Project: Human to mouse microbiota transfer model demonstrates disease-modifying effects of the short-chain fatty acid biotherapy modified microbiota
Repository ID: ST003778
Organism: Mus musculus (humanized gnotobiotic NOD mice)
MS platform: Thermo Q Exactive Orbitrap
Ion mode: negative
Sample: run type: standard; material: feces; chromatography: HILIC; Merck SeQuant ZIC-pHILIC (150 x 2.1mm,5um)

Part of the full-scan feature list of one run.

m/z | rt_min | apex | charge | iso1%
101.0242 | 15.66 | 1.4e5 | - | -
274.9761 | 15.66 | 1.1e5 | - | -
296.9579 | 15.66 | 8.9e4 | - | -
396.9059 | 15.66 | 8.4e4 | - | -
314.9687 | 15.66 | 7.9e4 | - | -
502.8713 | 15.66 | 7.6e4 | - | -
353.8915 | 15.66 | 6.1e4 | - | -
486.9043 | 15.66 | 5.2e4 | - | -
418.8659 | 15.66 | 5.1e4 | - | -
121.0443 | 15.66 | 5.0e4 | - | -
354.9105 | 15.66 | 5.0e4 | - | -
95.0137 | 15.66 | 4.7e4 | - | -
251.0035 | 15.66 | 4.7e4 | - | -
278.9267 | 15.66 | 4.5e4 | - | -
325.9081 | 15.66 | 4.4e4 | - | -
284.9395 | 15.66 | 3.9e4 | - | -
86.0327 | 15.67 | 1.3e5 | - | -
190.9726 | 15.67 | 1.2e5 | - | -
212.9547 | 15.67 | 9.2e4 | - | -
256.9654 | 15.67 | 8.7e4 | - | -
414.9206 | 15.67 | 6.7e4 | - | -
490.1138 | 15.67 | 6.5e4 | - | -
380.9398 | 15.67 | 6.1e4 | - | -
412.8765 | 15.67 | 5.8e4 | - | -
352.8943 | 15.67 | 5.3e4 | - | -
97.0261 | 15.67 | 4.9e4 | - | -
402.9216 | 15.67 | 4.8e4 | - | -
331.9083 | 15.67 | 4.6e4 | - | -
407.8911 | 15.67 | 4.4e4 | - | -
624.8078 | 15.67 | 4.1e4 | - | -
330.9333 | 15.67 | 4.1e4 | - | -
303.0530 | 15.67 | 3.7e4 | - | -
144.9709 | 15.67 | 3.5e4 | - | -
129.0018 | 15.69 | 1.8e5 | - | -
374.9285 | 15.69 | 1.3e5 | - | -
715.4717 | 15.69 | 9.9e4 | - | -
480.8912 | 15.69 | 8.6e4 | - | -
301.9282 | 15.69 | 6.2e4 | - | -
184.9759 | 15.69 | 5.6e4 | - | -
362.9298 | 15.69 | 5.0e4 | - | -
178.9340 | 15.69 | 5.0e4 | - | -
370.0604 | 15.69 | 4.8e4 | - | -
202.9861 | 15.69 | 4.6e4 | - | -
334.9148 | 15.69 | 4.3e4 | - | -
128.9808 | 15.69 | 4.3e4 | - | -
134.0472 | 15.69 | 4.1e4 | - | -
298.9230 | 15.69 | 4.0e4 | - | -
404.8861 | 15.69 | 3.6e4 | - | -
169.9942 | 15.69 | 3.6e4 | - | -
209.0042 | 15.70 | 1.4e5 | - | -
308.9560 | 15.70 | 8.4e4 | - | -
387.8954 | 15.70 | 5.9e4 | - | -
518.8427 | 15.70 | 4.7e4 | - | -
448.8639 | 15.70 | 4.6e4 | - | -
436.9017 | 15.70 | 4.4e4 | - | -
184.9853 | 15.70 | 3.4e4 | - | -
147.0524 | 15.72 | 1.6e5 | - | -
129.0379 | 15.72 | 1.4e5 | - | -
103.9989 | 15.72 | 1.4e5 | - | -
410.0270 | 15.72 | 1.2e5 | - | -
202.9942 | 15.72 | 1.0e5 | - | -
390.9022 | 15.72 | 6.4e4 | - | -
128.9985 | 15.72 | 5.8e4 | - | -
318.9187 | 15.72 | 5.6e4 | - | -
162.9478 | 15.72 | 4.1e4 | - | -
142.0509 | 15.72 | 3.4e4 | - | -
287.0806 | 15.73 | 8.8e4 | - | -
185.1057 | 15.73 | 6.9e4 | - | -
490.8522 | 15.73 | 5.4e4 | - | -
302.9413 | 15.73 | 4.8e4 | - | -
424.8812 | 15.73 | 4.6e4 | - | -
408.9041 | 15.73 | 4.2e4 | - | -
395.8796 | 15.75 | 6.3e4 | - | -
392.8767 | 15.75 | 4.8e4 | - | -
250.9397 | 15.75 | 3.7e4 | - | -
139.9755 | 15.77 | 1.6e5 | - | -
351.9033 | 15.77 | 6.4e4 | - | -
105.9359 | 15.77 | 4.2e4 | - | -
401.8720 | 15.77 | 3.6e4 | - | -
165.0405 | 15.77 | 3.3e4 | - | -
118.9516 | 15.78 | 4.7e4 | - | -
536.2929 | 15.78 | 3.3e4 | - | -
342.8990 | 15.78 | 3.2e4 | - | -
94.9868 | 15.81 | 3.4e4 | - | -
523.8196 | 15.88 | 4.0e4 | - | -
520.8120 | 15.88 | 3.7e4 | - | -
104.0353 | 15.92 | 6.5e4 | - | -
122.0247 | 15.92 | 3.5e4 | - | -
344.0264 | 15.94 | 1.4e5 | - | -
175.0247 | 15.94 | 6.7e4 | - | -
345.0593 | 15.94 | 4.9e4 | - | -
367.8809 | 15.97 | 5.1e4 | - | -
250.9206 | 15.97 | 3.9e4 | - | -
366.0082 | 16.00 | 6.8e4 | - | -
200.9420 | 16.04 | 1.1e5 | - | -
288.0748 | 16.04 | 4.3e4 | - | -
664.7405 | 16.04 | 3.3e4 | - | -
319.8785 | 16.09 | 4.6e4 | - | -
378.8860 | 16.12 | 4.0e4 | - | -
141.0073 | 16.18 | 5.6e4 | - | -
562.7971 | 16.20 | 5.1e4 | - | -
355.8728 | 16.21 | 6.9e4 | - | -
195.0299 | 16.21 | 3.7e4 | - | -
463.8066 | 16.21 | 3.6e4 | - | -
561.7837 | 16.21 | 3.3e4 | - | -
840.6958 | 16.21 | 3.3e4 | - | -
149.0244 | 16.23 | 4.1e4 | - | -
446.0557 | 16.25 | 8.3e4 | - | -
467.0345 | 16.25 | 6.7e4 | - | -
95.0137 | 16.25 | 4.5e4 | - | -
206.9888 | 16.25 | 3.2e4 | - | -
272.9607 | 16.26 | 4.8e4 | - | -
581.7826 | 16.26 | 3.9e4 | - | -
656.7488 | 16.26 | 3.7e4 | - | -
166.9957 | 16.28 | 7.1e4 | - | -
232.9246 | 16.28 | 6.7e4 | - | -
484.8491 | 16.28 | 6.5e4 | - | -
260.8799 | 16.28 | 6.4e4 | - | -
151.0401 | 16.28 | 5.1e4 | - | -
141.0105 | 16.28 | 4.1e4 | - | -
154.9474 | 16.29 | 1.4e5 | - | -
358.8572 | 16.29 | 6.9e4 | - | -
531.8091 | 16.29 | 3.6e4 | - | -
478.8312 | 16.31 | 5.0e4 | - | -
96.9848 | 16.33 | 4.3e4 | - | -
716.4728 | 16.33 | 3.4e4 | - | -
194.9058 | 16.33 | 3.3e4 | - | -
456.8607 | 16.33 | 3.3e4 | - | -
344.8532 | 16.34 | 2.0e5 | - | -
257.0068 | 16.34 | 1.6e5 | - | -
167.9317 | 16.34 | 7.6e4 | - | -
247.9125 | 16.34 | 4.2e4 | - | -
584.7947 | 16.34 | 3.9e4 | - | -
517.7984 | 16.34 | 3.3e4 | - | -
96.9773 | 16.36 | 1.4e5 | - | -
399.8294 | 16.36 | 5.8e4 | - | -
547.7816 | 16.36 | 4.5e4 | - | -
363.8600 | 16.36 | 3.8e4 | - | -
422.8351 | 16.37 | 9.1e4 | - | -
95.9855 | 16.39 | 1.1e5 | - | -
377.8421 | 16.39 | 4.7e4 | - | -
520.8109 | 16.39 | 3.9e4 | - | -
325.8766 | 16.39 | 3.7e4 | - | -
349.8557 | 16.40 | 1.5e5 | - | -
622.7531 | 16.40 | 1.0e5 | - | -
375.8691 | 16.40 | 5.1e4 | - | -
358.8591 | 16.40 | 4.3e4 | - | -
474.8027 | 16.40 | 4.0e4 | - | -
100.9927 | 16.40 | 3.5e4 | - | -
539.7946 | 16.40 | 3.2e4 | - | -
138.9704 | 16.40 | 3.2e4 | - | -
103.0144 | 16.42 | 1.4e5 | - | -
102.9963 | 16.44 | 8.8e4 | - | -
274.0335 | 16.44 | 6.8e4 | - | -
103.0148 | 16.45 | 9.7e4 | - | -
556.7820 | 16.45 | 5.8e4 | - | -
519.7967 | 16.45 | 3.9e4 | - | -
450.8427 | 16.45 | 3.9e4 | - | -
569.7718 | 16.45 | 3.8e4 | - | -
395.8531 | 16.45 | 3.8e4 | - | -
299.8821 | 16.47 | 1.2e5 | - | -
358.8573 | 16.47 | 6.3e4 | - | -
426.7984 | 16.47 | 5.2e4 | - | -
734.7273 | 16.47 | 3.3e4 | - | -
426.0219 | 16.48 | 1.2e5 | - | -
466.8166 | 16.48 | 3.5e4 | - | -
383.8569 | 16.50 | 4.5e4 | - | -
138.9415 | 16.52 | 1.3e5 | - | -
631.7571 | 16.52 | 3.4e4 | - | -
94.9880 | 16.52 | 3.3e4 | - | -
538.7803 | 16.53 | 3.8e4 | - | -
628.7693 | 16.55 | 6.4e4 | - | -
380.8478 | 16.55 | 5.3e4 | - | -
414.8470 | 16.56 | 9.7e4 | - | -
463.8071 | 16.56 | 4.7e4 | - | -
368.8385 | 16.56 | 3.6e4 | - | -
603.7718 | 16.56 | 3.3e4 | - | -
156.9521 | 16.58 | 3.6e4 | - | -
444.8277 | 16.59 | 4.5e4 | - | -
638.7274 | 16.61 | 3.9e4 | - | -
581.7818 | 16.61 | 3.4e4 | - | -
589.7705 | 16.61 | 3.4e4 | - | -
372.8583 | 16.63 | 1.0e5 | - | -
467.8285 | 16.63 | 6.6e4 | - | -
326.8512 | 16.64 | 6.8e4 | - | -
511.8101 | 16.64 | 4.3e4 | - | -
486.8136 | 16.64 | 4.2e4 | - | -
561.7836 | 16.64 | 4.1e4 | - | -
383.8568 | 16.64 | 3.9e4 | - | -
405.8464 | 16.66 | 1.1e5 | - | -
455.8201 | 16.66 | 8.2e4 | - | -
413.8330 | 16.66 | 7.3e4 | - | -
550.7866 | 16.66 | 4.6e4 | - | -
425.8426 | 16.69 | 8.3e4 | - | -
114.9951 | 16.69 | 7.1e4 | - | -
439.8445 | 16.69 | 3.3e4 | - | -
472.8068 | 16.71 | 7.0e4 | - | -
706.7293 | 16.71 | 3.9e4 | - | -
461.8127 | 16.71 | 3.9e4 | - | -
516.7891 | 16.72 | 1.5e5 | - | -
